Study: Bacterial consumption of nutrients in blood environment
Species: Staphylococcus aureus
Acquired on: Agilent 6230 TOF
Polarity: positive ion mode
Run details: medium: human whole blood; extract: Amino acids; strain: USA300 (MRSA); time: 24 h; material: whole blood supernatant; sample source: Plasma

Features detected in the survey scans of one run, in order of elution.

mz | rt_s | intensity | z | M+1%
535.251 | 719 | 6.4e3 | - | -
85.082 | 720 | 1.9e4 | - | -
162.147 | 720 | 1.8e4 | - | -
337.185 | 720 | 1.8e4 | - | -
103.130 | 720 | 1.4e4 | - | -
499.240 | 720 | 1.0e4 | - | -
378.199 | 720 | 9.3e3 | - | -
365.181 | 720 | 9.1e3 | - | -
513.264 | 720 | 8.2e3 | - | -
273.169 | 720 | 8.1e3 | - | -
555.294 | 720 | 8.0e3 | - | -
700.317 | 720 | 7.9e3 | 1 | 61
881.367 | 720 | 7.0e3 | - | -
199.153 | 720 | 6.8e3 | - | -
183.100 | 720 | 6.7e3 | - | -
181.107 | 721 | 3.7e4 | - | -
269.110 | 721 | 2.4e4 | - | -
712.408 | 721 | 1.7e4 | 1 | 45
615.327 | 721 | 1.2e4 | - | -
198.160 | 721 | 9.2e3 | - | -
196.104 | 721 | 9.1e3 | - | -
289.119 | 721 | 8.7e3 | - | -
408.317 | 721 | 7.8e3 | - | -
629.299 | 721 | 6.5e3 | - | -
541.253 | 721 | 6.5e3 | - | -
61.043 | 722 | 3.3e4 | - | -
405.115 | 722 | 1.8e4 | - | -
250.183 | 722 | 1.4e4 | - | -
406.334 | 722 | 1.3e4 | - | -
198.121 | 722 | 8.4e3 | - | -
497.261 | 722 | 7.4e3 | - | -
422.306 | 723 | 1.5e4 | - | -
339.207 | 723 | 7.3e3 | - | -
295.154 | 724 | 1.6e4 | 1 | 30
271.108 | 724 | 9.9e3 | - | -
408.311 | 724 | 6.7e3 | - | -
68.997 | 725 | 1.0e4 | - | -
118.530 | 726 | 3.2e4 | - | -
89.011 | 726 | 1.5e4 | - | -
141.961 | 726 | 1.4e4 | - | -
